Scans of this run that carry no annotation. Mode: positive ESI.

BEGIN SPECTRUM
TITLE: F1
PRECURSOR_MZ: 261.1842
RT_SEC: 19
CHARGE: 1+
# Product m/z	abundance
77.0031	2
87.0450	3
116.0539	4
149.0232	32
205.1253	8
261.1844	100
END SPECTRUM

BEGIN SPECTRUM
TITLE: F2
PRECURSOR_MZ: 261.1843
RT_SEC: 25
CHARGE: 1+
# Product m/z	abundance
86.0059	2
88.0227	3
106.9790	2
116.0540	3
149.0253	30
150.0283	2
177.1286	3
205.1253	10
261.1844	100
END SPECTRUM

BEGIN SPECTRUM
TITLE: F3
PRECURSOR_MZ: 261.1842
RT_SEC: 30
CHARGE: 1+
# Product m/z	abundance
81.0710	2
82.9284	2
116.0542	2
145.1021	3
149.0235	29
150.0283	2
155.0009	2
163.1128	2
183.2285	2
205.1254	13
211.9911	2
251.9248	3
261.1845	100
END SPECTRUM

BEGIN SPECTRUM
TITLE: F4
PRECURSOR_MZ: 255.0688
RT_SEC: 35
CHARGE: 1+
# Product m/z	abundance
90.9607	22
97.9427	9
98.9506	23
99.0443	9
108.9712	100
110.9504	11
124.9658	14
125.9736	19
131.0555	7
135.9943	89
137.9736	30
155.9841	24
166.0048	54
168.9920	16
172.9895	10
185.1021	9
185.9946	11
202.9886	10
203.1124	8
213.0121	9
226.0258	99
255.0723	8
END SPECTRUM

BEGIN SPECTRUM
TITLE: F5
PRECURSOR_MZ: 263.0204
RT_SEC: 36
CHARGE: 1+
# Product m/z	abundance
103.9558	6
105.9541	12
113.0348	8
121.9663	53
123.9644	100
133.9852	24
146.9806	9
151.9892	7
154.9858	13
156.9842	6
159.0125	6
161.0085	8
177.0036	11
178.0056	10
178.9761	6
180.0007	7
194.9868	7
202.1104	6
212.9970	9
217.0920	15
221.9940	6
244.0928	15
END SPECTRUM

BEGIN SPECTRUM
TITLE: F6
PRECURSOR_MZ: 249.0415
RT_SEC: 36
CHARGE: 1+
# Product m/z	abundance
90.9480	3
95.0495	2
102.0552	3
116.9635	20
121.9662	5
123.9645	6
132.9582	5
134.9738	13
158.9739	2
160.9893	7
176.9843	8
178.9999	64
180.0025	5
196.9869	3
203.0000	8
205.0156	66
206.0182	8
222.0182	5
223.0258	3
234.9935	2
247.0268	3
249.0416	100
END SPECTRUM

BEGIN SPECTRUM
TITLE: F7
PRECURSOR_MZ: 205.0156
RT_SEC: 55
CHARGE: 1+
# Product m/z	abundance
81.0704	2
103.9558	8
105.9539	3
121.9662	100
122.9698	2
123.9644	33
130.0135	6
141.0908	5
162.9688	3
169.0857	4
175.9765	15
177.9747	6
187.0965	2
203.0222	3
END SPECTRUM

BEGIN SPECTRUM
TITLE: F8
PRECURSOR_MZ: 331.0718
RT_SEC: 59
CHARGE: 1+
# Product m/z	abundance
86.0969	3
125.0964	5
143.1064	4
149.0599	4
156.9949	4
159.0326	5
167.0700	3
175.0046	3
184.9892	5
185.0117	22
203.0224	100
204.0253	6
217.0739	4
218.9941	3
221.0329	50
222.0360	5
251.0361	4
269.1346	4
312.1372	4
313.0335	3
313.1313	7
331.0711	26
END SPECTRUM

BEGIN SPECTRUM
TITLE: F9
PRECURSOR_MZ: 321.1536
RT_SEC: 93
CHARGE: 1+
# Product m/z	abundance
87.0445	2
303.1089	5
303.1410	100
304.1444	17
321.1562	56
END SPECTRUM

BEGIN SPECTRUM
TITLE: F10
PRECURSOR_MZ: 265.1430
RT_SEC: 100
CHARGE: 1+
# Product m/z	abundance
93.0703	67
95.0495	84
99.0444	94
105.0702	63
109.0663	90
111.0456	54
119.0856	85
121.0649	74
123.0806	64
135.0803	100
137.0961	56
145.1031	57
147.0804	65
161.0961	80
163.0755	88
175.0757	74
187.1144	59
189.0912	53
193.0887	59
201.1304	54
203.1056	89
247.1367	63
END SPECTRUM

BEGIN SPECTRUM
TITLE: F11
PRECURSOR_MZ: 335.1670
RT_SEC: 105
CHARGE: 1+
# Product m/z	abundance
303.1409	100
304.1442	17
305.1461	2
335.1671	46
END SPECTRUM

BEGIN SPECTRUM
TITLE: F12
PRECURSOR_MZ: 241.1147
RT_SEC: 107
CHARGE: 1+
# Product m/z	abundance
83.0221	6
85.0652	2
95.0495	4
95.0859	2
97.0662	3
99.0444	5
101.0601	2
107.0858	3
109.0650	4
111.0807	5
123.0805	4
125.0962	2
139.0752	3
149.0959	2
165.0909	3
181.0833	100
182.0868	11
195.1013	2
207.1377	2
223.0995	2
223.1362	3
END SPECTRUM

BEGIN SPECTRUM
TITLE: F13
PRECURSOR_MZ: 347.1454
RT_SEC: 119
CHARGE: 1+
# Product m/z	abundance
153.0544	3
183.0801	3
185.0806	8
199.0755	3
211.0751	100
212.0784	18
225.0908	14
226.0940	3
233.0961	3
247.1113	3
249.0909	4
251.1063	12
252.1100	3
253.0856	20
254.0889	4
257.0957	7
265.1217	3
269.1168	5
275.1062	15
276.1096	4
293.1165	7
311.1271	9
END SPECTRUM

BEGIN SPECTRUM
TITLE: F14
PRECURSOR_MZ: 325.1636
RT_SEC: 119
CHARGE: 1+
# Product m/z	abundance
85.0653	12
87.0446	30
89.0602	100
95.0496	18
95.0859	13
97.0653	11
99.0444	22
109.0651	20
111.0807	16
116.0707	11
121.0411	15
123.0805	18
125.0965	13
133.0860	71
149.0957	13
162.0550	13
177.1119	11
265.1403	35
267.1201	14
307.1540	83
308.1546	18
309.1364	12
END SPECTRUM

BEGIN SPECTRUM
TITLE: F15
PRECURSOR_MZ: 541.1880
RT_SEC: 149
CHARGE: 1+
# Product m/z	abundance
85.0289	3
137.0595	5
140.0467	2
151.0752	11
155.0702	3
181.0493	100
181.0878	4
182.0527	11
189.0907	6
199.0596	4
209.0803	5
219.1013	18
220.1046	5
223.0994	3
261.1118	3
287.1272	8
288.1301	3
289.1061	5
307.1174	3
313.1424	5
331.1533	12
332.1569	5
END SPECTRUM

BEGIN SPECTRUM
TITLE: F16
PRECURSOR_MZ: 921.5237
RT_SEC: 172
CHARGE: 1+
# Product m/z	abundance
920.5244	1
921.5226	100
END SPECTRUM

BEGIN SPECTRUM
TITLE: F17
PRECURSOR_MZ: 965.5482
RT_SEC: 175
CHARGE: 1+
# Product m/z	abundance
181.0494	1
965.5489	100
END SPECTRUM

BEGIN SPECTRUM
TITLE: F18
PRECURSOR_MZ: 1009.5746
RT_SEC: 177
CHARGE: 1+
# Product m/z	abundance
1009.5749	100
END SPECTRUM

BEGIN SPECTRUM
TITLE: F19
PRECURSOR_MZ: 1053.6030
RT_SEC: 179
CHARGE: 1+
# Product m/z	abundance
181.0519	1
1053.6011	100
END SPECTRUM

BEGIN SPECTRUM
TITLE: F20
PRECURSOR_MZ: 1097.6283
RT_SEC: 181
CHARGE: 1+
# Product m/z	abundance
1097.6277	100
END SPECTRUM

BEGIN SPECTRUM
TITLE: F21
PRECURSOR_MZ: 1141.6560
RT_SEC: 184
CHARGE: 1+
# Product m/z	abundance
81.0344	1
1141.6537	100
END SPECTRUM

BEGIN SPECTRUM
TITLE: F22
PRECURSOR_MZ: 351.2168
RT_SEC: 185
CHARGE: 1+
# Product m/z	abundance
81.0704	4
85.0653	4
93.0703	4
95.0495	3
95.0859	5
99.0443	7
105.0701	3
107.0857	5
109.0650	7
111.0806	3
119.0856	3
123.0805	5
125.0962	5
135.0803	3
145.1011	3
149.0960	3
153.0909	5
163.1116	3
165.0907	3
235.0935	6
333.2102	5
351.2201	100
END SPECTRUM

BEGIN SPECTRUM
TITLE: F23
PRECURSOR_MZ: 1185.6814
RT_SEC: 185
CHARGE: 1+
# Product m/z	abundance
83.0503	1
1185.6790	100
END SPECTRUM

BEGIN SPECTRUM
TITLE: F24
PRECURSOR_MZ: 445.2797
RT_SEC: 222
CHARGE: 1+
# Product m/z	abundance
81.0704	1
83.0861	1
85.0654	1
89.0611	1
93.0702	1
95.0860	1
97.1015	1
99.0444	2
107.0858	2
109.0650	1
109.1027	1
111.0806	2
119.0857	1
121.1012	1
123.0806	1
125.0962	3
135.0821	1
149.0960	1
184.1357	2
189.1144	1
393.2651	1
445.2768	100
END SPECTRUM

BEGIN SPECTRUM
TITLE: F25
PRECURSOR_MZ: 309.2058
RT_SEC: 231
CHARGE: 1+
# Product m/z	abundance
81.0704	77
93.0703	77
95.0859	82
99.0444	82
99.0807	61
107.0858	90
109.0651	55
109.1014	62
111.0806	48
119.0856	65
121.1012	51
123.0805	80
125.0961	87
133.1028	60
137.0960	53
151.1116	69
163.1114	48
273.1891	63
275.2047	53
291.2000	94
293.2155	57
309.2093	100
END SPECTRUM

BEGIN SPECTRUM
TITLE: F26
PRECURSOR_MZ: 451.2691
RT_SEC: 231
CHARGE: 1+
# Product m/z	abundance
81.0705	6
89.0601	6
93.0713	6
95.0495	5
95.0869	6
99.0444	7
107.0858	8
109.0663	5
109.1013	5
111.0806	5
119.0871	4
121.1028	5
123.0806	6
125.0962	10
133.1028	5
137.0596	8
145.1011	5
147.1166	4
149.0958	6
163.1116	4
433.2592	9
451.2686	100
END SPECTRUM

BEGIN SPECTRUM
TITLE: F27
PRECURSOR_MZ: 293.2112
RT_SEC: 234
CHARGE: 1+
# Product m/z	abundance
81.0704	94
93.0703	79
95.0495	52
95.0858	99
99.0444	61
99.0807	52
105.0701	60
107.0857	100
109.0650	55
109.1014	72
111.0806	53
119.0856	66
121.1012	57
123.0805	65
125.0961	61
127.1118	58
133.1010	74
147.1166	52
149.0959	69
151.1116	88
275.2046	95
277.2204	71
END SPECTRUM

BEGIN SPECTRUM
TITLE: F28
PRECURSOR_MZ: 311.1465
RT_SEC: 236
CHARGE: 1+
# Product m/z	abundance
81.0704	32
83.0861	31
93.0703	24
95.0859	33
97.0651	17
99.0444	19
99.0808	17
101.0601	23
107.0858	23
109.1014	19
111.0443	25
111.0807	19
119.0856	16
121.1013	20
123.0805	18
125.0962	22
129.0546	17
133.1010	18
149.0962	19
275.2047	23
295.1375	27
311.1510	100
END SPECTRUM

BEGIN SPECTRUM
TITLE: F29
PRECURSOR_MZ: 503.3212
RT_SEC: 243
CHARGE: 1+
# Product m/z	abundance
81.0704	2
83.0860	1
89.0601	2
93.0703	2
95.0859	2
99.0443	1
101.0601	1
107.0857	2
109.1015	2
111.0819	2
119.0858	1
121.1015	1
123.0805	1
125.0961	3
133.0861	1
135.0805	1
149.0964	1
163.1116	1
189.1142	1
213.1149	2
227.1273	3
503.3191	100
END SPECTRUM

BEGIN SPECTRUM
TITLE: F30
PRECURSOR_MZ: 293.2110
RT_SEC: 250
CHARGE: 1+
# Product m/z	abundance
81.0704	57
93.0703	56
95.0495	67
95.0859	64
99.0444	33
99.0808	44
107.0494	44
107.0858	61
109.1014	48
119.0857	41
121.1013	42
123.0805	42
125.0962	37
127.1118	36
133.1012	42
145.1011	31
147.1168	33
149.0960	37
151.1116	100
159.1190	32
275.2048	50
277.2204	34
END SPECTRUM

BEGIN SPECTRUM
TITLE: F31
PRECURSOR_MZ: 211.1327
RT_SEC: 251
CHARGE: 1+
# Product m/z	abundance
81.0340	30
81.0704	49
83.0496	34
83.0860	82
93.0702	41
95.0495	30
95.0859	59
99.0444	34
105.0338	42
107.0857	29
109.1014	39
111.0442	100
111.0806	29
119.0856	27
133.1011	39
135.1166	29
141.0004	26
149.0596	71
153.0909	30
175.1478	29
193.1221	56
211.1358	84
END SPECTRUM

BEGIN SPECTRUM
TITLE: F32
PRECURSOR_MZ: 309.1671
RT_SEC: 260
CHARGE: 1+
# Product m/z	abundance
81.0704	92
85.0653	59
93.0703	68
95.0495	48
95.0859	100
99.0444	58
99.0809	47
107.0858	72
109.1014	69
119.0857	61
121.1027	67
123.0806	58
125.0962	54
133.0647	46
133.1011	53
137.0596	55
149.0960	53
193.1221	66
273.1843	50
275.2047	77
291.1945	90
293.2155	59
END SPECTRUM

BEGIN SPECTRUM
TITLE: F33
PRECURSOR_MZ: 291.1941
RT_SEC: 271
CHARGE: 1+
# Product m/z	abundance
79.0547	20
81.0704	32
93.0703	38
95.0495	24
95.0859	32
101.0600	22
107.0857	35
109.1014	22
119.0856	22
121.1012	34
123.0805	22
133.1012	21
135.0804	25
135.1167	21
145.1010	20
147.1166	19
149.0980	25
151.1115	22
163.1117	19
273.1845	38
275.2046	32
291.1946	100
END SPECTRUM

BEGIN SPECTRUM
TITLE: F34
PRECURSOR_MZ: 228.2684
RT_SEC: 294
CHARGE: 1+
# Product m/z	abundance
212.2370	2
228.2683	100
END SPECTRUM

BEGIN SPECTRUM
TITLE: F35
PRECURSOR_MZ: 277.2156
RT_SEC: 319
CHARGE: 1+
# Product m/z	abundance
79.0547	47
81.0340	30
81.0704	100
91.0546	24
93.0702	86
95.0495	40
95.0859	85
105.0701	35
107.0857	66
109.1013	51
119.0855	30
121.1012	52
123.1168	25
133.1011	36
135.1167	52
147.1166	28
149.0232	29
149.1324	28
151.1116	52
161.1322	25
179.1427	32
235.1688	42
END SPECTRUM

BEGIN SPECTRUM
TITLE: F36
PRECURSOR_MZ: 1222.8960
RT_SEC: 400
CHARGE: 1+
# Product m/z	abundance
87.0454	25
91.0582	5
101.0972	5
115.1132	71
117.0911	45
150.1621	4
173.1533	100
174.1589	7
183.8778	5
225.0395	5
231.1980	6
248.8676	5
396.2111	5
447.3550	8
END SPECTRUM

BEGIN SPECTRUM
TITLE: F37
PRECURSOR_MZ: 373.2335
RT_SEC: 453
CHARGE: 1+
# Product m/z	abundance
80.9491	2
90.9771	73
102.1407	3
117.0423	3
255.2331	8
327.1921	6
327.2265	100
328.2293	22
329.2509	3
373.2356	23
END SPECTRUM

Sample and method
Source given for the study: environmental samples
Mass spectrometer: Q Exactive
Study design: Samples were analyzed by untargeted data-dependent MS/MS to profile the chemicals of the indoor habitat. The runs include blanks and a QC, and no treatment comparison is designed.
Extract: 50% ethanol swab
Setting: roommates apartment
Material: surface swab
Study: MS Human Habitat Group 4
Repository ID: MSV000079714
